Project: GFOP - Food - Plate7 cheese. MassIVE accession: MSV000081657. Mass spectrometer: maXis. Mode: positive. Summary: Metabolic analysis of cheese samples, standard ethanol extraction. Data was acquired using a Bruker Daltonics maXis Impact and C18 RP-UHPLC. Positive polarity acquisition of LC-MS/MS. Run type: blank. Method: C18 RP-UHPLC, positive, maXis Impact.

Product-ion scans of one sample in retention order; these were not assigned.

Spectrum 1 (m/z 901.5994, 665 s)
Peak,MZ,height %
1,87.0438,2
2,157.1094,2
3,389.2573,2
4,417.2476,2
5,533.3328,3
6,547.4670,2
7,591.3765,3
8,649.4290,2
9,707.4536,2
10,765.4849,2
11,899.6209,3
12,901.5988,100

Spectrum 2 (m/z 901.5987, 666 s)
Peak,MZ,height %
1,99.0795,1
2,157.1235,2
3,200.1219,1
4,203.1245,2
5,287.1871,2
6,417.2445,1
7,475.2839,2
8,476.2944,1
9,533.3317,3
10,549.4876,1
11,591.3677,1
12,649.4036,2
13,707.4626,2
14,765.4856,2
15,815.0405,1
16,823.5461,1
17,878.5977,1
18,899.1171,2
19,899.6346,2
20,901.5983,100

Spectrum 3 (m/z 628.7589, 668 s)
Peak,MZ,height %
1,457.1928,4
2,625.3165,6
3,625.3805,7
4,626.3118,3
5,626.4119,4
6,627.0927,9
7,628.7613,100

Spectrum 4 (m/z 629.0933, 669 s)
Peak,MZ,height %
1,467.3083,6
2,626.4057,4
3,626.7609,3
4,627.0922,5
5,629.0942,100

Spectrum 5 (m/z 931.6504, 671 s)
Peak,MZ,height %
1,117.0908,4
2,186.1222,2
3,563.3719,2
4,679.4609,2
5,795.5436,3
6,901.5963,2
7,931.6475,100

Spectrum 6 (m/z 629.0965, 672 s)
Peak,MZ,height %
1,117.0904,1
2,157.1222,1
3,203.1135,1
4,313.1971,1
5,380.2508,1
6,389.2473,2
7,409.2649,2
8,409.7709,1
9,438.2874,1
10,447.2882,1
11,468.3246,1
12,505.3401,2
13,563.3787,2
14,585.5455,1
15,626.3281,1
16,626.7556,4
17,627.0883,4
18,627.4294,3
19,629.0963,100

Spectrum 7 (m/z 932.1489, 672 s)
Peak,MZ,height %
1,215.1419,1
2,273.1876,2
3,389.2564,2
4,447.2962,3
5,505.3336,1
6,563.3785,2
7,679.4556,1
8,795.5422,2
9,853.6097,2
10,929.6562,2
11,930.6194,8
12,932.1468,100

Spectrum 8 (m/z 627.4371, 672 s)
Peak,MZ,height %
1,186.1205,7
2,233.1765,7
3,371.2447,10
4,380.7453,7
5,389.2432,7
6,409.2632,7
7,447.2963,9
8,467.3090,7
9,467.8017,7
10,479.9924,7
11,496.3365,10
12,505.3338,7
13,542.0141,6
14,563.3752,9
15,621.4082,9
16,623.9684,8
17,624.0367,100
18,624.3831,14
19,625.0400,11
20,625.2975,14
21,625.3948,16

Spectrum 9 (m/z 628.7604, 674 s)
Peak,MZ,height %
1,233.1760,1
2,331.2127,1
3,371.2397,1
4,389.2540,1
5,438.2874,1
6,447.3029,1
7,496.3347,1
8,505.3351,1
9,563.3786,2
10,625.3947,1
11,625.9080,1
12,626.3931,1
13,626.7451,5
14,627.0906,4
15,628.7604,100

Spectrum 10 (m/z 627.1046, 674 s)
Peak,MZ,height %
1,232.1359,6
2,389.2468,9
3,438.2932,9
4,447.2974,10
5,467.8035,8
6,496.8280,7
7,505.3465,8
8,525.3561,6
9,554.3664,6
10,563.3796,11
11,621.4234,8
12,622.4211,6
13,623.0372,8
14,624.0358,100
15,624.3896,26
16,625.3027,15
17,625.3889,7

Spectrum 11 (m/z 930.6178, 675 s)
Peak,MZ,height %
1,87.0440,3
2,99.0753,2
3,157.1207,2
4,175.1317,2
5,258.1687,2
6,316.2021,2
7,389.2544,2
8,417.2481,2
9,447.2873,2
10,563.3762,3
11,591.3768,6
12,621.4275,2
13,679.4639,2
14,708.4608,2
15,765.5008,2
16,928.1474,3
17,928.6392,3
18,930.6196,100

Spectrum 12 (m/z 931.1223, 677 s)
Peak,MZ,height %
1,87.0445,2
2,117.0895,2
3,157.1238,1
4,200.1218,2
5,359.2015,1
6,389.2552,1
7,417.2456,2
8,533.3269,3
9,534.3326,1
10,591.3766,1
11,621.4171,1
12,649.4194,3
13,707.4504,2
14,737.5054,1
15,765.5152,1
16,881.5876,1
17,901.5866,1
18,928.1333,2
19,928.6425,3
20,929.1509,2
21,931.1216,100

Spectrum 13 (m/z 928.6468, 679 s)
Peak,MZ,height %
1,87.0464,31
2,115.0774,27
3,117.0890,51
4,157.1225,29
5,200.1267,51
6,417.2433,60
7,475.2863,38
8,533.3254,38
9,591.3804,53
10,592.3688,29
11,649.4209,100
12,707.4597,60
13,708.4489,43
14,765.4875,34
15,823.5565,43
16,824.5546,29
17,881.5674,34
18,908.1188,35
19,908.6260,27
20,928.6526,48

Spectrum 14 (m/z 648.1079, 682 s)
Peak,MZ,height %
1,645.5567,4
2,646.4327,5
3,648.1079,100

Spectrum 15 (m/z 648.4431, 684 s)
Peak,MZ,height %
1,351.2315,2
2,380.2508,2
3,389.2504,2
4,467.2991,2
5,646.1033,3
6,646.4420,4
7,646.7791,2
8,648.4434,100

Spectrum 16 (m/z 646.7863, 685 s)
Peak,MZ,height %
1,371.2446,53
2,389.2487,75
3,409.7711,57
4,438.2937,85
5,447.2964,100
6,467.3173,80
7,496.3293,79
8,553.3702,54
9,621.4114,62
10,632.4206,60

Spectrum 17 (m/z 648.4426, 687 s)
Peak,MZ,height %
1,99.0810,1
2,336.1983,1
3,371.2516,1
4,389.2522,1
5,409.7704,1
6,438.2921,1
7,447.2929,2
8,467.3099,1
9,496.8376,1
10,505.3403,1
11,563.3801,1
12,621.4138,1
13,632.0864,1
14,646.1028,1
15,646.4437,2
16,646.7745,1
17,648.4415,100

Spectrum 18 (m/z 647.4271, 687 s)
Peak,MZ,height %
1,313.2027,5
2,322.2078,5
3,389.2536,8
4,438.2887,8
5,447.3017,6
6,467.3044,5
7,496.3314,6
8,505.3363,5
9,563.3781,6
10,621.4192,6
11,632.0964,6
12,632.4379,5
13,647.4254,100

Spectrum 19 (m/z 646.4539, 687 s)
Peak,MZ,height %
1,313.1940,39
2,331.2067,34
3,389.2506,79
4,409.2678,57
5,438.2892,72
6,447.2950,47
7,448.2984,35
8,467.3098,80
9,505.3322,55
10,525.3547,45
11,525.8485,41
12,563.3774,48
13,621.4313,32
14,632.0795,55
15,632.4247,100
16,632.7654,45
17,643.5874,35
18,646.4444,45

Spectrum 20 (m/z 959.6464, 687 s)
Peak,MZ,height %
1,87.0465,3
2,157.1233,3
3,417.2464,2
4,505.3383,2
5,649.4169,3
6,707.4523,2
7,957.1671,4
8,959.6419,100

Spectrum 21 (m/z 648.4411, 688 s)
Peak,MZ,height %
1,175.1343,1
2,186.1237,1
3,264.2684,1
4,313.1971,1
5,331.2177,1
6,351.2283,1
7,380.2480,1
8,380.7517,1
9,389.2478,1
10,409.2627,1
11,438.2855,1
12,447.2904,2
13,467.3118,1
14,496.3281,1
15,496.8239,1
16,505.3324,1
17,621.4266,1
18,632.0928,1
19,632.4208,2
20,632.4849,1
21,632.7533,1
22,646.4286,1
23,646.7761,1
24,648.4411,100

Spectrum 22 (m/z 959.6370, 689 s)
Peak,MZ,height %
1,87.0436,3
2,417.2445,3
3,475.2949,3
4,533.3387,2
5,591.3726,2
6,649.4294,2
7,679.4559,2
8,707.4621,2
9,765.4885,1
10,881.5716,2
11,939.6120,2
12,957.1696,2
13,957.6723,4
14,959.6394,100

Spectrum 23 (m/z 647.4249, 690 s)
Peak,MZ,height %
1,87.0480,3
2,175.1343,4
3,186.1247,3
4,200.1191,2
5,380.2437,3
6,409.2643,3
7,438.2866,3
8,447.2948,4
9,467.3030,6
10,467.8052,2
11,475.2910,4
12,476.2889,2
13,496.3355,3
14,525.8514,2
15,616.7648,2
16,621.4174,4
17,632.0840,7
18,632.4250,9
19,632.7554,3
20,647.4266,100

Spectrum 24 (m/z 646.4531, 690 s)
Peak,MZ,height %
1,215.1420,33
2,313.2020,34
3,380.2483,44
4,389.2543,87
5,409.2712,50
6,410.2700,45
7,417.2495,35
8,447.2933,64
9,467.3061,36
10,496.3245,42
11,496.8370,34
12,505.3351,64
13,510.3289,54
14,621.4156,100
15,622.4342,32
16,632.0836,74
17,632.4230,38
18,632.7583,67

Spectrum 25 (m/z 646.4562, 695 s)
Peak,MZ,height %
1,264.2697,100
2,632.4307,88

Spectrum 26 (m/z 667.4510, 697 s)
Peak,MZ,height %
1,651.7720,4
2,665.5594,4
3,667.4506,100

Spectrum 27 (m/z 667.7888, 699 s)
Peak,MZ,height %
1,467.3139,2
2,591.3721,2
3,621.4268,2
4,651.4393,2
5,651.7723,2
6,665.7839,3
7,666.1061,2
8,667.7880,100

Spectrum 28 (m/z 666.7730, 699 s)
Peak,MZ,height %
1,467.3087,6
2,651.4321,4
3,651.7706,6
4,666.7747,100

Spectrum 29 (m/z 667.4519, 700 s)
Peak,MZ,height %
1,313.2022,1
2,380.2495,1
3,389.2569,1
4,423.2738,1
5,447.2902,2
6,452.2818,1
7,481.3138,1
8,481.8077,1
9,617.3920,1
10,621.4124,1
11,649.4175,1
12,651.4362,1
13,651.7725,3
14,652.4529,2
15,665.4495,1
16,667.4506,100

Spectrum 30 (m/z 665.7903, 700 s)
Peak,MZ,height %
1,87.0424,47
2,389.2534,38
3,482.3155,37
4,563.3840,44
5,621.4316,38
6,649.4181,66
7,651.4483,100
8,663.4280,39
9,665.7833,42

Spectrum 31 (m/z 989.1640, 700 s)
Peak,MZ,height %
1,200.1235,4
2,475.2798,3
3,987.1834,5
4,989.1652,100

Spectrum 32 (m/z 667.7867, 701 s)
Peak,MZ,height %
1,87.0448,1
2,380.2441,1
3,394.2360,1
4,409.2628,1
5,438.2852,2
6,447.2943,1
7,448.2987,1
8,467.3112,1
9,496.3277,1
10,496.8294,1
11,539.3439,1
12,563.3707,1
13,591.3786,1
14,647.4147,1
15,649.4153,1
16,651.4390,2
17,651.7569,4
18,652.1097,2
19,652.4362,1
20,665.4503,2
21,665.7880,2
22,667.7890,100

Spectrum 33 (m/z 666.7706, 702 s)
Peak,MZ,height %
1,186.1238,2
2,365.2279,2
3,389.2482,3
4,409.2700,3
5,438.2872,3
6,447.2875,2
7,466.8081,2
8,496.3347,3
9,506.3323,2
10,651.4388,4
11,651.7764,5
12,652.1074,3
13,666.7728,100

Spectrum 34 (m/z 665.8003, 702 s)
Peak,MZ,height %
1,87.0453,53
2,356.2173,42
3,380.2435,53
4,409.2719,52
5,417.2468,39
6,423.2610,56
7,438.2942,40
8,447.2700,39
9,467.3112,44
10,481.3090,46
11,525.3514,39
12,554.8726,48
13,568.3770,41
14,651.4333,100
15,651.7643,71
16,652.1104,95
17,663.5177,42

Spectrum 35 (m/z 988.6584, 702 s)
Peak,MZ,height %
1,99.0806,2
2,200.1250,3
3,417.2564,2
4,707.4699,3
5,823.5339,2
6,986.1765,4
7,986.7013,2
8,988.6616,100

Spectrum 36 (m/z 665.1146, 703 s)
Peak,MZ,height %
1,87.0453,39
2,313.2037,26
3,359.2127,30
4,380.2513,24
5,394.2472,27
6,423.2670,27
7,447.2975,27
8,452.2885,46
9,467.3057,49
10,475.2953,32
11,481.3109,40
12,487.3307,26
13,496.3402,26
14,533.3339,26
15,563.3745,25
16,591.3805,24
17,651.4401,100
18,651.7775,45
19,652.1042,47
20,652.4388,24

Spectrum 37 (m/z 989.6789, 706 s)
Peak,MZ,height %
1,273.1877,4
2,707.4478,4
3,987.7115,3
4,989.6762,100

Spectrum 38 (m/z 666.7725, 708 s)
Peak,MZ,height %
1,380.2406,6
2,409.2633,9
3,438.2852,6
4,447.2976,7
5,467.3009,9
6,495.2675,15
7,496.8245,6
8,551.3358,10
9,552.3394,8
10,607.3884,7
11,608.4088,6
12,651.7651,10
13,663.4493,7
14,666.7751,100

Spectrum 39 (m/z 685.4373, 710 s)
Peak,MZ,height %
1,685.2532,1
2,685.4371,100

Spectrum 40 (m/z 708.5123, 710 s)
Peak,MZ,height %
1,439.2067,6
2,495.2685,48
3,496.2635,22
4,551.3303,100
5,552.3312,31
6,553.3391,5
7,607.3927,93
8,608.3997,40
9,609.3918,9
10,663.4542,96
11,664.4584,40
12,665.4595,8
13,686.4554,5
14,687.4619,5
15,705.4673,6
16,705.8117,12
17,706.1470,11
18,706.4791,6
19,708.5189,11

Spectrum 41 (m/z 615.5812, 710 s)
Peak,MZ,height %
1,615.5817,100

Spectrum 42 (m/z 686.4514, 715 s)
Peak,MZ,height %
1,371.2441,2
2,380.7501,1
3,438.2906,2
4,452.2892,2
5,475.2917,2
6,670.7778,3
7,671.1144,4
8,671.4532,3
9,683.4251,2
10,684.4077,1
11,686.4534,100

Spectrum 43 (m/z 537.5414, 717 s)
Peak,MZ,height %
1,281.2964,15
2,282.2798,100
3,283.2837,18
4,299.3061,23
5,300.3089,8
6,535.3286,11

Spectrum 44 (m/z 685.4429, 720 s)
Peak,MZ,height %
1,380.2480,10
2,380.7537,10
3,409.2766,8
4,438.2817,10
5,447.3004,10
6,505.3415,10
7,525.3538,11
8,559.5186,23
9,670.7797,16
10,671.1130,17
11,683.3926,11
12,685.4381,100

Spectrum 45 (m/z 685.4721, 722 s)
Peak,MZ,height %
1,389.2582,80
2,467.3064,88
3,467.8195,55
4,525.3436,74
5,651.4446,68
6,670.7798,100
7,671.4541,62
8,683.4191,69

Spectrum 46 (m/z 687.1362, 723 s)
Peak,MZ,height %
1,186.1266,1
2,380.2387,1
3,438.2740,1
4,447.2926,1
5,496.3226,1
6,505.3359,1
7,670.7851,1
8,671.4493,1
9,679.4515,1
10,684.4467,1
11,684.8143,1
12,685.1318,2
13,685.4421,9
14,687.1372,100

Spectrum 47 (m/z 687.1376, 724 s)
Peak,MZ,height %
1,117.0910,1
2,380.2388,1
3,389.2507,1
4,409.2701,3
5,447.2940,1
6,467.3087,1
7,525.3444,1
8,671.1188,1
9,679.4643,1
10,684.7923,1
11,685.4393,4
12,687.1365,100

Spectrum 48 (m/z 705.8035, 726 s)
Peak,MZ,height %
1,686.8052,16
2,687.1387,25
3,687.4774,11
4,690.1371,7
5,692.1310,6
6,705.8024,100

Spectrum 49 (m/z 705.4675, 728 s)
Peak,MZ,height %
1,423.2696,3
2,687.4802,6
3,690.1361,4
4,690.8100,4
5,705.4637,100

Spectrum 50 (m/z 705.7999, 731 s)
Peak,MZ,height %
1,394.2419,2
2,475.2893,3
3,510.3339,3
4,568.3734,2
5,687.1365,4
6,690.1281,3
7,690.4664,5
8,690.7864,4
9,691.1413,2
10,705.8014,100

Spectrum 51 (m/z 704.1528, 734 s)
Peak,MZ,height %
1,394.2464,48
2,452.2880,47
3,533.3323,51
4,690.1268,73
5,690.4696,100
6,690.7961,70
